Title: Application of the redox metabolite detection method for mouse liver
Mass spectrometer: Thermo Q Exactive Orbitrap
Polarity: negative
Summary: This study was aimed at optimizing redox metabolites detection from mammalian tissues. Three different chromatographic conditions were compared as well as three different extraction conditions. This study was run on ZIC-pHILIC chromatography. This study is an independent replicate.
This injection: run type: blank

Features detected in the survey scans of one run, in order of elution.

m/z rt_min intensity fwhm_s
201.113 18.13 1.6e4 69
166.015 18.13 1.4e4 20
260.929 18.13 1.3e4 14
238.128 18.13 1.3e4 21
228.927 18.13 1.3e4 6
213.150 18.13 1.3e4 8
254.926 18.13 1.2e4 6
173.046 18.13 1.2e4 12
251.165 18.13 1.2e4 6
170.997 18.15 2.1e4 11
163.113 18.15 1.6e4 18
96.985 18.15 1.5e4 12
355.188 18.15 1.2e4 18
436.827 18.17 1.5e4 15
139.015 18.18 2.2e4 12
221.155 18.18 1.7e4 8
370.894 18.18 1.4e4 8
356.875 18.18 1.2e4 8
408.900 18.20 1.2e4 21
168.013 18.20 1.5e4 18
188.955 18.20 1.4e4 18
119.050 18.20 1.3e4 24
221.182 18.23 2.3e4 5
105.056 18.23 1.9e4 35
187.061 18.23 1.8e4 18
160.062 18.23 1.6e4 17
161.036 18.23 1.4e4 6
348.862 18.23 1.3e4 29
179.056 18.23 1.3e4 20
377.861 18.23 1.3e4 11
370.854 18.23 1.2e4 9
254.221 18.23 1.2e4 6
291.895 18.23 1.2e4 11
126.093 18.23 1.1e4 6
112.999 18.25 2.0e4 45
123.045 18.25 1.4e4 11
221.118 18.25 1.3e4 6
140.035 18.28 1.7e4 12
133.066 18.28 1.7e4 33
149.061 18.28 1.6e4 20
173.118 18.28 1.4e4 15
240.059 18.28 1.1e4 6
306.922 18.28 1.1e4 9
143.035 18.30 2.2e4 65
125.097 18.30 1.5e4 23
116.072 18.30 1.4e4 6
212.075 18.30 1.2e4 9
235.905 18.30 1.1e4 9
225.150 18.30 1.1e4 6
170.082 18.33 1.6e4 15
322.863 18.33 1.3e4 12
155.947 18.33 1.1e4 9
96.985 18.35 1.8e4 18
331.000 18.38 1.9e4 5
145.087 18.38 1.8e4 20
108.046 18.38 1.7e4 24
436.828 18.38 1.7e4 11
249.171 18.38 1.6e4 6
378.841 18.38 1.4e4 4
166.051 18.38 1.3e4 20
247.170 18.38 1.2e4 8
360.889 18.38 1.2e4 8
94.030 18.40 1.6e4 23
142.051 18.40 1.4e4 9
130.096 18.40 1.3e4 9
96.988 18.40 1.1e4 9
114.020 18.43 2.4e4 17
153.031 18.43 1.8e4 8
316.883 18.43 1.5e4 15
139.077 18.43 1.5e4 17
254.932 18.43 1.3e4 8
102.064 18.43 1.2e4 9
278.881 18.43 1.2e4 23
229.145 18.43 1.1e4 9
148.962 18.45 1.8e4 29
130.087 18.45 1.6e4 17
123.009 18.45 1.6e4 36
228.927 18.45 1.2e4 5
319.884 18.45 1.1e4 8
287.880 18.45 1.1e4 8
256.916 18.48 1.6e4 9
223.077 18.48 1.4e4 12
158.976 18.48 1.3e4 11
233.924 18.48 1.3e4 8
119.035 18.48 1.2e4 14
396.848 18.48 1.2e4 5
220.936 18.50 2.2e4 6
169.098 18.50 2.1e4 44
164.955 18.50 2.1e4 41
322.863 18.50 1.3e4 6
141.019 18.50 1.2e4 6
112.040 18.53 2.1e4 24
225.150 18.53 1.8e4 6
223.134 18.53 1.6e4 5
123.045 18.53 1.5e4 8
197.958 18.53 1.5e4 11
260.929 18.53 1.5e4 26
236.105 18.53 1.3e4 18
292.192 18.53 1.1e4 9
163.113 18.55 2.2e4 18
252.944 18.55 2.1e4 14
125.061 18.55 2.0e4 94
309.174 18.55 1.9e4 7
182.010 18.55 1.7e4 35
160.910 18.55 1.5e4 17
378.858 18.55 1.4e4 8
255.901 18.58 1.5e4 5
133.066 18.60 1.8e4 47
227.129 18.60 1.3e4 33
166.066 18.63 1.4e4 21
221.155 18.63 1.4e4 5
233.191 18.63 1.4e4 10
232.950 18.63 1.4e4 5
126.056 18.63 1.3e4 8
392.835 18.63 1.2e4 6
291.895 18.63 1.2e4 6
112.999 18.65 1.9e4 21
315.885 18.65 1.8e4 5
235.905 18.65 1.7e4 6
255.919 18.65 1.5e4 6
149.061 18.65 1.5e4 24
97.030 18.65 1.5e4 32
464.991 18.65 1.5e4 3
163.077 18.65 1.5e4 14
80.012 18.65 1.3e4 6
109.030 18.65 1.3e4 12
173.118 18.68 1.5e4 8
238.128 18.68 1.1e4 19
306.898 18.70 2.4e4 6
196.936 18.70 2.4e4 29
355.879 18.70 2.3e4 15
167.038 18.70 1.7e4 63
166.051 18.70 1.2e4 8
228.927 18.72 1.3e4 8
199.134 18.73 2.5e4 17
138.942 18.73 1.5e4 18
500.816 18.73 1.4e4 17
179.056 18.73 1.4e4 8
158.909 18.73 1.3e4 9
346.878 18.73 1.3e4 9
182.956 18.73 1.2e4 14
319.884 18.73 1.2e4 26
116.072 18.73 1.2e4 11
160.062 18.75 1.7e4 14
135.945 18.75 1.6e4 21
158.976 18.75 1.5e4 8
97.041 18.75 1.5e4 6
280.207 18.75 1.4e4 6
460.843 18.75 1.4e4 23
166.066 18.75 1.3e4 6
197.082 18.75 1.2e4 6
442.834 18.75 1.2e4 5
90.028 18.78 1.8e4 21
254.932 18.78 1.5e4 15
240.950 18.78 1.4e4 11
183.139 18.78 1.4e4 8
151.077 18.80 2.3e4 91
152.984 18.80 1.3e4 12
211.134 18.83 2.0e4 50
126.020 18.83 1.6e4 21
362.855 18.83 1.6e4 9
352.870 18.83 1.5e4 12
151.051 18.83 1.3e4 6
312.172 18.85 1.8e4 18
96.988 18.85 1.7e4 38
145.087 18.85 1.6e4 24
137.967 18.85 1.4e4 11
223.076 18.85 1.3e4 11
278.881 18.85 1.3e4 5
315.058 18.85 1.2e4 17
266.151 18.85 1.2e4 8
188.955 18.85 1.2e4 8
166.051 18.88 1.7e4 9
141.056 18.88 1.6e4 27
506.832 18.88 1.5e4 9
108.046 18.88 1.4e4 11
436.827 18.88 1.4e4 14
315.885 18.88 1.3e4 5
450.818 18.88 1.2e4 6
266.902 18.88 1.2e4 5
342.874 18.88 1.2e4 5
134.973 18.90 2.0e4 27
165.997 18.90 1.5e4 20
240.950 18.90 1.4e4 5
123.902 18.90 1.1e4 8
94.038 18.90 1.1e4 6
194.940 18.93 1.7e4 24
130.096 18.93 1.4e4 17
269.212 18.93 1.4e4 12
247.912 18.93 1.4e4 17
212.075 18.93 1.4e4 9
221.118 18.93 1.3e4 14
377.861 18.93 1.2e4 12
362.867 18.93 1.1e4 6
159.103 18.96 2.1e4 32
276.932 18.96 1.8e4 7
162.093 18.96 1.4e4 14
113.036 18.96 1.3e4 27
418.866 18.96 1.3e4 6
280.207 18.96 1.2e4 18
123.057 18.98 2.1e4 65
140.035 18.98 1.9e4 14
207.139 18.98 1.8e4 17
221.155 18.98 1.7e4 8
274.925 18.98 1.4e4 32
239.202 18.98 1.3e4 14
273.883 19.01 1.7e4 14
213.143 19.01 1.6e4 15
236.105 19.01 1.4e4 5
123.020 19.01 1.3e4 9
157.051 19.03 2.3e4 39
232.937 19.03 1.9e4 12
220.936 19.03 1.8e4 15
196.904 19.03 1.6e4 6
187.061 19.03 1.5e4 14
166.044 19.03 1.4e4 11
355.188 19.03 1.3e4 5
346.878 19.03 1.2e4 9
341.869 19.06 1.7e4 6
233.191 19.06 1.4e4 9
342.873 19.06 1.4e4 11
420.836 19.06 1.4e4 8
151.051 19.06 1.2e4 8
340.898 19.06 1.2e4 15
286.923 19.08 2.5e4 8
416.854 19.08 1.9e4 9
183.139 19.08 1.6e4 11
160.062 19.08 1.4e4 20
83.014 19.08 1.3e4 12
254.221 19.08 1.2e4 14
154.015 19.11 2.2e4 50
266.902 19.11 1.7e4 9
522.804 19.11 1.7e4 8
516.800 19.11 1.6e4 8
166.015 19.11 1.5e4 14
331.000 19.11 1.3e4 15
126.020 19.11 1.2e4 18
247.931 19.11 1.2e4 5
199.098 19.13 2.1e4 12
299.888 19.13 2.1e4 7
352.870 19.13 1.9e4 7
154.972 19.13 1.8e4 9
234.158 19.13 1.7e4 22
138.942 19.13 1.7e4 17
137.967 19.13 1.5e4 15
294.924 19.13 1.3e4 8
389.854 19.13 1.1e4 5
255.901 19.16 2.0e4 7
165.997 19.16 2.0e4 20
208.954 19.16 1.9e4 20
143.035 19.16 1.9e4 9
235.905 19.16 1.5e4 5
113.036 19.16 1.4e4 29
186.115 19.16 1.2e4 14
405.848 19.16 1.2e4 13
309.174 19.16 1.1e4 17
134.973 19.18 1.8e4 18
83.014 19.18 1.5e4 12
139.015 19.18 1.5e4 6
298.914 19.18 1.4e4 9
249.171 19.18 1.3e4 12
114.952 19.21 1.5e4 6
97.030 19.21 1.4e4 15
524.830 19.21 1.3e4 8
94.030 19.23 1.9e4 53
168.961 19.23 1.9e4 15
223.077 19.23 1.6e4 6
140.035 19.23 1.6e4 12
125.097 19.23 1.5e4 17
354.890 19.23 1.4e4 20
166.066 19.23 1.3e4 15
162.093 19.23 1.2e4 26
112.040 19.26 2.5e4 29
192.911 19.26 2.2e4 32
322.893 19.26 1.6e4 12
225.186 19.26 1.2e4 9
221.118 19.26 1.1e4 9
612.799 19.28 1.9e4 5
105.056 19.28 1.8e4 12
323.874 19.28 1.8e4 4
253.144 19.28 1.5e4 6
201.077 19.28 1.3e4 9
260.929 19.28 1.3e4 11
299.888 19.28 1.3e4 3
282.911 19.28 1.2e4 12
199.098 19.31 2.0e4 24
143.035 19.31 1.8e4 15
96.985 19.31 1.4e4 15
273.883 19.31 1.3e4 9
166.044 19.31 1.3e4 11
269.212 19.31 1.2e4 6
266.151 19.31 1.2e4 6
115.004 19.33 2.1e4 71
196.903 19.33 1.6e4 32
227.129 19.33 1.3e4 15
431.031 19.33 1.2e4 9
139.015 19.36 2.0e4 9
108.046 19.36 1.7e4 20
256.916 19.36 1.6e4 4
290.888 19.36 1.5e4 3
194.940 19.36 1.4e4 12
426.857 19.36 1.2e4 8
125.024 19.38 2.3e4 14
308.883 19.38 1.9e4 5
247.170 19.38 1.4e4 6
266.901 19.38 1.2e4 8
133.066 19.41 1.7e4 9
340.898 19.41 1.7e4 9
127.015 19.41 1.2e4 11
296.884 19.43 1.7e4 5
166.023 19.43 1.7e4 44
201.113 19.43 1.6e4 20
123.009 19.43 1.4e4 11
119.050 19.43 1.4e4 6
174.955 19.43 1.2e4 9
414.847 19.46 2.3e4 10
227.072 19.46 2.3e4 3
303.903 19.46 1.8e4 16
429.839 19.46 1.8e4 5
502.812 19.46 1.7e4 7
323.875 19.46 1.5e4 8
378.874 19.46 1.3e4 12
254.221 19.46 1.2e4 12
123.902 19.46 1.2e4 24
199.134 19.48 1.9e4 11
267.233 19.48 1.8e4 9
137.967 19.48 1.8e4 9
320.896 19.48 1.7e4 6
130.051 19.48 1.5e4 15
265.164 19.48 1.5e4 6
224.166 19.48 1.5e4 9
227.129 19.48 1.3e4 9
435.847 19.48 1.3e4 6
220.936 19.48 1.2e4 10
166.051 19.48 1.1e4 6
157.051 19.51 2.1e4 39
284.268 19.51 2.0e4 5
207.139 19.51 2.0e4 24
123.045 19.51 2.0e4 6
96.009 19.51 1.9e4 23
80.012 19.51 1.7e4 27
141.056 19.51 1.5e4 24
116.072 19.51 1.5e4 12
348.883 19.51 1.2e4 11
96.988 19.53 2.2e4 36
83.014 19.53 1.8e4 20
101.981 19.53 1.7e4 53
540.807 19.53 1.5e4 12
224.028 19.53 1.4e4 9
135.945 19.53 1.3e4 12
342.873 19.53 1.3e4 8
360.889 19.53 1.2e4 6
118.927 19.56 2.0e4 23
449.832 19.56 1.9e4 14
460.842 19.56 1.8e4 10
458.859 19.56 1.5e4 6
149.061 19.56 1.5e4 11
126.020 19.56 1.4e4 11
236.174 19.56 1.3e4 20
130.096 19.56 1.3e4 8
300.905 19.56 1.2e4 17
352.864 19.56 1.1e4 17
312.902 19.58 2.2e4 52
140.035 19.58 2.0e4 6
341.870 19.58 2.0e4 9
227.072 19.58 1.9e4 5
322.893 19.58 1.6e4 5
197.155 19.58 1.4e4 20
528.822 19.58 1.4e4 15
173.118 19.58 1.3e4 8
170.082 19.58 1.2e4 6
127.040 19.61 2.2e4 66
461.842 19.61 2.2e4 6
588.788 19.61 1.6e4 20
292.192 19.61 1.5e4 5
336.889 19.61 1.5e4 11
133.066 19.61 1.4e4 8
211.134 19.61 1.3e4 11
558.803 19.61 1.3e4 6
582.782 19.61 1.3e4 17
151.051 19.61 1.2e4 11
159.103 19.63 1.9e4 18
97.030 19.63 1.8e4 11
134.973 19.63 1.8e4 8
300.894 19.63 1.5e4 14
556.807 19.63 1.5e4 9
520.811 19.63 1.2e4 6
272.922 19.66 2.3e4 15
412.886 19.66 2.2e4 32
522.805 19.66 2.1e4 6
160.062 19.66 1.8e4 9
277.145 19.66 1.6e4 6
608.780 19.66 1.5e4 6
174.955 19.66 1.5e4 11
94.030 19.66 1.5e4 9
450.818 19.66 1.3e4 12
238.128 19.66 1.2e4 12
296.908 19.66 1.2e4 4
524.830 19.68 1.2e4 27
488.830 19.68 2.5e4 14
